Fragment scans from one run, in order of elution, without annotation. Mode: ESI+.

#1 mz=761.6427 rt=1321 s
mass: 184.0604, 185.0535, 186.0855, 742.7695, 743.7780
Abundance: 100, 29, 9, 4, 21

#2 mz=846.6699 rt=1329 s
mass: 115.0360, 144.9809, 146.9821, 184.0736, 385.4075, 428.7289, 510.8147, 641.5852, 735.2829, 782.0564, 787.5601
Abundance: 5, 6, 23, 100, 6, 6, 6, 10, 6, 5, 14

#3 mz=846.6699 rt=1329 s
mass: 184.1384, 661.7686, 663.6399, 705.8675, 786.7509, 787.7136, 788.7756, 807.8237, 816.5126, 817.5264, 829.0765, 833.7799, 834.7976
Abundance: 3, 24, 3, 2, 4, 82, 100, 3, 18, 4, 4, 4, 2

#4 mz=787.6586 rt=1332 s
mass: 184.0799, 185.0769, 186.0484, 768.7682, 769.7394
Abundance: 100, 21, 7, 2, 15

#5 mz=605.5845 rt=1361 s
mass: 299.2814, 300.3082, 345.4194, 346.3676, 569.7237, 570.6232, 586.4957, 587.9775, 588.6584
Abundance: 55, 3, 3, 47, 4, 63, 2, 13, 100

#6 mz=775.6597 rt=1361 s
mass: 184.0625, 185.0047, 186.0282, 756.6950, 757.7063
Abundance: 100, 19, 4, 16, 8

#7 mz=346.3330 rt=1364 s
mass: 81.1106, 83.1136, 84.1023, 96.1209, 97.0877, 107.1407, 112.1255, 121.0526, 123.1423, 135.1263, 136.1629, 137.0953, 149.1363, 154.1481, 158.2059, 168.1981, 254.2996, 271.3218, 272.3117, 290.2630, 328.2410, 329.1649
Abundance: 8, 6, 4, 4, 10, 5, 5, 15, 4, 20, 4, 3, 14, 3, 8, 3, 63, 12, 100, 8, 5, 6

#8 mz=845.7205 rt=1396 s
mass: 184.0813, 522.0684, 530.2252, 530.9881, 607.4734, 630.8118, 631.8830, 635.5735, 656.9448, 662.6927, 785.9274, 786.7242, 787.7415, 807.3053, 809.8163, 815.6105, 816.5477, 827.8920, 830.2509, 836.5244, 837.4331, 845.7126
Abundance: 15, 5, 15, 6, 12, 21, 6, 4, 4, 7, 5, 6, 6, 5, 14, 7, 48, 47, 4, 70, 32, 100

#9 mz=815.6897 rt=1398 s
mass: 184.0598, 185.0515, 186.0845, 604.8067, 785.9167, 797.7491, 806.7098
Abundance: 100, 27, 10, 3, 3, 29, 3

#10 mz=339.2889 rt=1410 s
mass: 83.1176, 95.1011, 97.1129, 109.1044, 111.1524, 121.1071, 125.0891, 135.0884, 139.1416, 149.1542, 151.1821, 153.1706, 163.1716, 177.2151, 209.1184, 247.2595, 265.2837, 279.1993, 283.2158, 303.3320, 321.2994, 322.2685
Abundance: 11, 24, 15, 16, 8, 19, 6, 22, 7, 18, 9, 5, 8, 8, 6, 57, 100, 8, 7, 5, 32, 9

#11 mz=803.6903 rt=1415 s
mass: 184.0510, 185.0709, 186.0894, 369.3390, 370.3868, 678.7572, 784.8306, 785.8248
Abundance: 100, 17, 4, 2, 3, 2, 16, 10

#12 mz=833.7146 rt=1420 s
mass: 125.0000, 184.0736, 195.0420, 777.4631
Abundance: 3, 100, 3, 3

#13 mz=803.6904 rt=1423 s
mass: 184.0838, 185.0360, 186.0599, 784.7373, 785.7512
Abundance: 100, 17, 3, 18, 8

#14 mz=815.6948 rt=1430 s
mass: 184.0142, 185.0210, 691.6837, 755.7064, 756.6572, 785.4434, 786.3377, 797.7759, 815.7012
Abundance: 100, 4, 3, 5, 6, 5, 3, 20, 40

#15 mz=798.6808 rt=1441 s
mass: 184.0223, 618.6443, 636.6194, 738.6941, 739.6482, 780.7083
Abundance: 3, 19, 9, 4, 5, 100

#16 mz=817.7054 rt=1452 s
mass: 184.0209, 185.0688, 186.0533, 799.7798
Abundance: 100, 25, 9, 27

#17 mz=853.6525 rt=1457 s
mass: 162.9558, 184.0735, 185.0769, 311.2944, 614.6252, 632.6329, 670.5884, 794.5825
Abundance: 100, 48, 4, 2, 4, 4, 9, 57

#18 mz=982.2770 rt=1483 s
mass: 267.0690, 281.0198, 282.0166, 283.0516, 299.0756, 341.0893, 342.0842, 343.0246, 355.1009, 356.0756, 357.0715, 415.0604, 429.1005, 430.2607, 431.1298, 503.1321, 504.2668, 505.1312, 921.8730, 922.7307, 964.0496, 965.1712
Abundance: 8, 68, 30, 34, 21, 27, 14, 15, 51, 31, 30, 8, 100, 54, 73, 64, 47, 71, 9, 11, 24, 40

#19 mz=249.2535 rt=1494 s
mass: 118.1344, 132.1729, 161.1387, 189.1811, 203.2104, 207.0022, 221.2240, 231.1578
Abundance: 26, 100, 2, 2, 2, 3, 3, 16

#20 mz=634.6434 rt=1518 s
mass: 252.2694, 253.2727, 254.2760, 264.2691, 265.2722, 266.2827, 282.2797, 283.2831, 284.2891, 368.3895, 369.3929, 615.6280, 616.6393, 634.6451
Abundance: 12, 12, 3, 87, 100, 30, 22, 26, 6, 13, 4, 5, 23, 6

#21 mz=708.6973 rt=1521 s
mass: 309.3041, 409.3655, 411.4072, 437.3452, 451.2745, 578.5050, 623.4801, 632.6954, 636.3612, 647.5798, 648.5582, 649.4045, 650.6580, 651.4039, 652.5247, 663.6398, 672.6117, 673.5324, 681.7877, 689.6339, 690.7588, 691.6578
Abundance: 7, 7, 9, 5, 5, 5, 5, 32, 4, 7, 11, 6, 72, 8, 5, 23, 10, 11, 5, 9, 100, 32

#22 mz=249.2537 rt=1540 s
mass: 118.1148, 132.1400, 189.1155, 203.2196, 207.1032, 221.2009, 231.1263
Abundance: 28, 100, 2, 3, 2, 2, 14

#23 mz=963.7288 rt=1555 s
mass: 291.2758, 347.3275, 655.6113, 945.8784, 946.8831
Abundance: 22, 14, 100, 23, 3

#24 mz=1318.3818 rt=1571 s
mass: 393.1685, 543.2768, 650.2322, 679.8057, 951.9271, 967.4974, 988.1328, 1036.8722, 1079.3018, 1200.1398, 1214.2385, 1217.3096, 1226.3059, 1243.8683, 1255.8722, 1258.1927, 1259.1151, 1260.2825, 1280.7561, 1282.3403, 1300.2145, 1301.1360
Abundance: 22, 12, 11, 14, 17, 21, 20, 19, 13, 11, 15, 21, 13, 16, 14, 28, 18, 31, 15, 23, 100, 34

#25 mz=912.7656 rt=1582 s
mass: 599.6212, 601.5751, 603.5630, 613.5273, 615.5580, 877.7962, 895.7473
Abundance: 3, 100, 2, 4, 3, 5, 83

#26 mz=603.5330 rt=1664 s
mass: 135.1570, 149.1695, 163.2125, 245.3021, 246.2766, 247.2817, 263.2774, 265.3052, 266.2990, 319.3112, 320.3217, 321.3289, 338.3243, 339.3346, 340.3261, 510.5533, 528.5091, 529.5433, 546.5603, 547.5527, 584.5392, 603.5277
Abundance: 2, 1, 1, 1, 1, 3, 3, 11, 2, 4, 5, 3, 1, 4, 2, 1, 3, 3, 3, 1, 1, 100

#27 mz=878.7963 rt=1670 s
mass: 95.0850, 201.0486, 265.2544, 274.2965, 384.7879, 435.6956, 575.5062, 577.5170, 578.5152, 579.5240, 580.5289, 581.5343, 597.4863, 599.5006, 601.5185, 603.5295, 604.5278, 605.5249, 623.5038, 646.6989, 848.0690, 875.6415
Abundance: 18, 13, 16, 14, 12, 13, 71, 98, 33, 42, 33, 15, 65, 41, 75, 22, 24, 18, 100, 13, 12, 14

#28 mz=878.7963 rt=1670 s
mass: 575.6514, 576.6228, 577.6102, 578.6639, 579.6277, 580.7172, 581.7161, 595.6667, 597.5558, 599.6025, 601.6860, 602.7181, 603.6491, 604.6247, 605.6917, 606.6794, 607.6849, 623.6203, 625.6927, 843.9520, 861.1181, 861.9380
Abundance: 8, 7, 24, 34, 30, 24, 14, 2, 82, 68, 7, 8, 25, 40, 25, 4, 3, 100, 5, 6, 3, 52

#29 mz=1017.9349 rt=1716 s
mass: 243.2772, 259.2269, 287.2856, 369.3443, 493.5103, 565.5216, 647.6639, 649.6547, 661.7394, 729.7213, 737.7892
Abundance: 2, 2, 2, 100, 9, 9, 30, 59, 3, 4, 3

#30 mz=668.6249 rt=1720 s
mass: 283.2481, 311.3686, 312.3198, 369.3224, 370.3488, 371.3655, 584.1440, 608.3820, 609.3807, 610.4846, 632.8095, 650.6121, 651.5823
Abundance: 63, 63, 4, 41, 100, 69, 2, 4, 2, 2, 2, 35, 18

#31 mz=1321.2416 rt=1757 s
mass: 485.3723, 591.6899, 768.3319, 783.2043, 794.0344, 953.1033, 978.5784, 1000.8543, 1011.0011, 1020.2156, 1163.2107, 1190.7139, 1236.1372, 1260.1217, 1270.9855, 1280.1024, 1283.0425, 1284.0488, 1285.3534, 1286.5009, 1301.9839, 1303.2684
Abundance: 20, 20, 17, 22, 16, 21, 22, 20, 13, 20, 16, 16, 16, 25, 30, 16, 39, 18, 23, 13, 19, 100

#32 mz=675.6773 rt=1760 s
mass: 305.2824, 306.2696, 307.2778, 370.4561, 371.4174
Abundance: 96, 100, 27, 4, 2

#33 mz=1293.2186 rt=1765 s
mass: 913.1056, 955.6326, 1010.8919, 1041.9689, 1092.8438, 1106.4075, 1121.2869, 1165.9031, 1191.7719, 1205.8124, 1230.6782, 1231.5332, 1233.3081, 1235.3444, 1237.0704, 1247.4304, 1249.4196, 1256.7134, 1262.3903, 1265.3008, 1274.5875, 1275.4480
Abundance: 17, 16, 22, 42, 18, 19, 26, 18, 28, 16, 32, 20, 22, 16, 15, 20, 66, 17, 16, 16, 33, 100

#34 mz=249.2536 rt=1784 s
mass: 118.1371, 132.1457, 203.1635, 231.2043
Abundance: 28, 100, 2, 10

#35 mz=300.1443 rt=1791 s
mass: 199.0768, 200.2376, 212.1831, 225.2239, 226.1559, 240.1948, 241.1584, 242.1093, 254.2422, 256.2309, 258.2211, 259.1203, 264.1832, 265.3304, 272.0881, 282.2011, 283.1803
Abundance: 34, 31, 7, 5, 5, 23, 11, 6, 11, 5, 8, 5, 7, 6, 10, 100, 84

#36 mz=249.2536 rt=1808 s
mass: 118.1188, 132.1442, 207.0877, 231.1320
Abundance: 29, 100, 2, 10

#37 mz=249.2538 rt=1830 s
mass: 118.1349, 132.1292, 189.1205, 207.0620, 231.1831
Abundance: 29, 100, 2, 3, 10

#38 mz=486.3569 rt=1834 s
mass: 99.0444, 123.0409, 133.0846, 135.9620, 150.1916, 176.9608, 246.8141, 256.9810, 283.2632, 292.3624, 300.9970, 311.2970, 335.8843, 366.1251, 367.3556, 367.7519, 456.5506
Abundance: 66, 66, 71, 64, 53, 64, 62, 58, 100, 54, 67, 93, 59, 59, 57, 69, 64

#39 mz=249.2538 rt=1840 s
mass: 118.1104, 132.1046, 189.1817, 231.1288
Abundance: 26, 100, 2, 11

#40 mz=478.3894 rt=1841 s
mass: 321.1212, 337.2257, 347.3103, 365.1842, 379.1995, 391.3288, 393.3146, 417.5060, 418.2547, 419.2121, 420.2374, 421.2304, 434.4160, 435.3369, 436.4190, 442.3252, 443.2339, 459.4896, 460.4605, 461.3384, 469.3265, 478.3962
Abundance: 3, 3, 3, 5, 3, 5, 9, 4, 14, 13, 10, 9, 4, 5, 3, 6, 10, 7, 35, 40, 6, 100

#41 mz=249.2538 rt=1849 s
mass: 118.1163, 132.1335, 189.1136, 203.2196, 231.1267
Abundance: 29, 100, 2, 2, 11

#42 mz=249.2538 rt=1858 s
mass: 118.1121, 132.1285, 207.1517, 231.1613
Abundance: 28, 100, 2, 11

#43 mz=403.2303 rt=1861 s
mass: 255.1533, 273.0554, 283.2901, 284.2799, 313.3868, 327.6896, 329.1260, 343.1803, 344.9968, 361.2289, 367.3779, 384.3319, 385.3089, 386.2165
Abundance: 3, 4, 100, 36, 2, 2, 40, 8, 5, 4, 4, 8, 23, 8

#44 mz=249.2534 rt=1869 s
mass: 118.1172, 132.1403, 207.1677, 231.1886
Abundance: 26, 100, 3, 11

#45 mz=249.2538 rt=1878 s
mass: 118.1015, 132.1010, 231.1556
Abundance: 28, 100, 12

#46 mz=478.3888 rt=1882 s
mass: 337.3135, 365.3279, 391.3640, 393.2008, 394.1450, 397.2678, 404.3557, 416.1776, 417.4676, 418.2677, 419.2249, 420.2093, 421.2766, 434.3082, 435.2692, 436.3535, 442.2474, 443.2137, 459.4971, 460.3852, 461.2646, 469.5007
Abundance: 8, 8, 13, 13, 7, 7, 7, 10, 12, 31, 26, 20, 25, 7, 11, 7, 12, 21, 16, 80, 100, 16

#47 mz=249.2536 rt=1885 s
mass: 118.0916, 132.1031, 203.2255, 207.0803, 231.1477
Abundance: 26, 100, 2, 2, 12

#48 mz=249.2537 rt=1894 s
mass: 118.1347, 132.1266, 207.1016, 231.1326
Abundance: 27, 100, 2, 11

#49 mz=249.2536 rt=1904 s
mass: 118.1015, 132.1123, 207.1159, 231.1236
Abundance: 26, 100, 2, 12

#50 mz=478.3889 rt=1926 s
mass: 307.2397, 361.3479, 365.2140, 391.3618, 393.0994, 405.1689, 415.3178, 417.2198, 418.2693, 419.2589, 420.1524, 421.2289, 433.3022, 435.3448, 442.3468, 443.2657, 459.5197, 460.4405, 461.4001, 469.3320, 469.9419, 478.3927
Abundance: 3, 4, 4, 7, 9, 4, 5, 5, 13, 14, 8, 10, 4, 6, 6, 9, 9, 40, 48, 4, 5, 100

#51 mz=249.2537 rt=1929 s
mass: 118.1026, 132.1355, 189.0781, 207.0606, 231.1437
Abundance: 29, 100, 2, 2, 11

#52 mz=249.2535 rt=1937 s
mass: 118.1414, 132.0991, 189.1819, 203.1673, 207.1188, 231.1717
Abundance: 27, 100, 2, 3, 2, 12

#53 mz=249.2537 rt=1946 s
mass: 118.1251, 132.1478, 189.1616, 203.1407, 231.1708
Abundance: 28, 100, 2, 2, 10

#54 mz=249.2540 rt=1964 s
mass: 118.1352, 132.1555, 189.1529, 203.1215, 231.0857
Abundance: 26, 100, 2, 2, 12

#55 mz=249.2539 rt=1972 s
mass: 118.0958, 132.0992, 189.0298, 203.2323, 231.1128
Abundance: 27, 100, 2, 3, 12

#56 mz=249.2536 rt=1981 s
mass: 118.1189, 132.1378, 189.1457, 207.1359, 231.1617
Abundance: 30, 100, 3, 2, 12

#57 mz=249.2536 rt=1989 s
mass: 118.1418, 132.1373, 207.1426, 231.1818
Abundance: 31, 100, 2, 12

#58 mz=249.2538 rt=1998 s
mass: 118.0890, 132.0838, 189.1318, 207.0553, 231.1093
Abundance: 27, 100, 3, 2, 12

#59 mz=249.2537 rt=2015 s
mass: 118.1387, 132.1225, 189.0912, 231.1260
Abundance: 27, 100, 3, 11

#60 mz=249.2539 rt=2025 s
mass: 118.1356, 132.1747, 231.2626
Abundance: 27, 100, 11

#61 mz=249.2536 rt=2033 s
mass: 118.1132, 132.1547, 189.1820, 231.2481
Abundance: 27, 100, 2, 11

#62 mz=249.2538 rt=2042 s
mass: 118.1015, 132.0842, 188.9904, 207.1305, 231.1271
Abundance: 29, 100, 3, 2, 12

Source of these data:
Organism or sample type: Homo sapiens
Instrument: LTQ Velos ETD
Study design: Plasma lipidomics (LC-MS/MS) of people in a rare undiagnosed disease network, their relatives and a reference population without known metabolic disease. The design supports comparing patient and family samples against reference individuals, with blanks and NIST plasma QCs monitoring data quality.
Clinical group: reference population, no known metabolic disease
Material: blood plasma
Method: LC-MS/MS lipidomics positive mode
Project: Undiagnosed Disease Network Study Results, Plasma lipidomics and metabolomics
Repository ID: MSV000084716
